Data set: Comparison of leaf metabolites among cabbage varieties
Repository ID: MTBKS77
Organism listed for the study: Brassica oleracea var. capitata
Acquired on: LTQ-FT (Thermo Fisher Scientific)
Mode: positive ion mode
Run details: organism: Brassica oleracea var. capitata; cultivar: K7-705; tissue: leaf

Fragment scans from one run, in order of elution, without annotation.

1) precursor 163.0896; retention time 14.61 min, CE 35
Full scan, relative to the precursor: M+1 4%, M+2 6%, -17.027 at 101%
strong (>30%): 146.0507

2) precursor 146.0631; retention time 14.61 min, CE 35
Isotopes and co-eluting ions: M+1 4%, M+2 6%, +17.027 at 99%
strong (>30%): 87.0826 101.0965 129.0890
medium (5-30%): 98.1354

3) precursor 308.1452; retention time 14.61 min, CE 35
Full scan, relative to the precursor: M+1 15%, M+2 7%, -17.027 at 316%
strong (>30%): 201.9684 244.0792 266.0052 279.9593
medium (5-30%): 163.1180 175.1198 208.0351 209.0496 245.1801 289.8959

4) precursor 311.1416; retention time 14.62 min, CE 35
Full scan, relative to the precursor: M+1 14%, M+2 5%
strong (>30%): 166.1024
medium (5-30%): 120.1534

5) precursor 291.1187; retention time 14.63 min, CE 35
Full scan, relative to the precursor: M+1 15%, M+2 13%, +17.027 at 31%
strong (>30%): 146.0843
weak (<5%): 129.1348

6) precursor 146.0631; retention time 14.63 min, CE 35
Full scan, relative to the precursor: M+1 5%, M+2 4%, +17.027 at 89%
strong (>30%): 101.1015 129.0600

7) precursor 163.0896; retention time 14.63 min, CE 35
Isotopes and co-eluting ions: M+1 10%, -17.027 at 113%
strong (>30%): 146.0857

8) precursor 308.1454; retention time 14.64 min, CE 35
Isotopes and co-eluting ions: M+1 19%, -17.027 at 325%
strong (>30%): 202.0793 244.0527 265.9489 280.0404
medium (5-30%): 163.0922 175.1028 208.1167 209.0785 245.0432
weak (<5%): 180.1044

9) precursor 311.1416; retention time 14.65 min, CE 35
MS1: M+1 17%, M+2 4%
strong (>30%): 166.1168
medium (5-30%): 120.1293

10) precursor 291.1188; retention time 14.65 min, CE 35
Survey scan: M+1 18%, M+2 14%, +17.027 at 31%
strong (>30%): 146.1207
medium (5-30%): 245.0157
weak (<5%): 129.1326 201.0125

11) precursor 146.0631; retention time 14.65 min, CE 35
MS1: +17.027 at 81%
strong (>30%): 98.1150 101.0857 129.0619

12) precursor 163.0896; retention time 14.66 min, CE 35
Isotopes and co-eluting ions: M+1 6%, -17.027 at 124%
strong (>30%): 146.0729

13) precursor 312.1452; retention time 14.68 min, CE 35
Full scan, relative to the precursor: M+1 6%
strong (>30%): 166.0948 167.0813
medium (5-30%): 283.9545
weak (<5%): 120.1364 246.0757

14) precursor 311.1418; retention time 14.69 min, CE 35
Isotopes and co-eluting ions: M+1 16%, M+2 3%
strong (>30%): 166.0808
medium (5-30%): 120.1461

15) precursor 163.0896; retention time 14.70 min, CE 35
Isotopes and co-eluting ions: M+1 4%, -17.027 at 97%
strong (>30%): 146.0977

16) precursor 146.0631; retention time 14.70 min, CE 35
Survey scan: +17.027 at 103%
strong (>30%): 101.1108 129.0935
medium (5-30%): 81.1015

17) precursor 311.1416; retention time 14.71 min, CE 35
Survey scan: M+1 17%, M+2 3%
strong (>30%): 166.0993
medium (5-30%): 120.1197

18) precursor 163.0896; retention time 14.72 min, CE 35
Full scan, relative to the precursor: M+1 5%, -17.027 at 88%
strong (>30%): 146.0811

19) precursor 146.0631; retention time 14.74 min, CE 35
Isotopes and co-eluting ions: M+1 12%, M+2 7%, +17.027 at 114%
strong (>30%): 101.0784 129.0728

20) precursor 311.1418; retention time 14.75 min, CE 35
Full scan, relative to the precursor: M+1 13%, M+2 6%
strong (>30%): 166.0650
medium (5-30%): 120.1498

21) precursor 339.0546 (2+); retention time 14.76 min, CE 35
strong (>30%): 210.0238 274.1135
medium (5-30%): 145.0472 199.1328 264.0508
weak (<5%): 320.9879

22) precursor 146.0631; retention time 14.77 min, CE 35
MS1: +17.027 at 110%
strong (>30%): 87.0782 101.0770 129.0261
medium (5-30%): 98.1128

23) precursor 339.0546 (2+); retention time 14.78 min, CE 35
strong (>30%): 209.9843 274.0796
medium (5-30%): 145.0906 263.9782
weak (<5%): 199.0711

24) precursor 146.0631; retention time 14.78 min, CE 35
strong (>30%): 87.0990 101.1193 129.0573
medium (5-30%): 81.1117 98.0973

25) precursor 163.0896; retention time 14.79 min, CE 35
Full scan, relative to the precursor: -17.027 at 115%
strong (>30%): 146.0732
weak (<5%): 107.1950

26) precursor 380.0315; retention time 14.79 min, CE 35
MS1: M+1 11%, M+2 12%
strong (>30%): 311.9157

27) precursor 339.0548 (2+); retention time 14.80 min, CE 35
strong (>30%): 210.0980
medium (5-30%): 145.1593 264.0412 274.0660
weak (<5%): 199.1662 321.0453

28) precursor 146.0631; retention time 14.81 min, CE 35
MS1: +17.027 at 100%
strong (>30%): 101.1213 129.0508
medium (5-30%): 81.1047 98.0738

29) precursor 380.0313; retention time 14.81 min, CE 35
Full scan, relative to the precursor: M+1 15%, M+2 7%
strong (>30%): 311.9504

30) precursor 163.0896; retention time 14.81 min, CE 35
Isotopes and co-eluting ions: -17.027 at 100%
strong (>30%): 146.0700
medium (5-30%): 107.2053
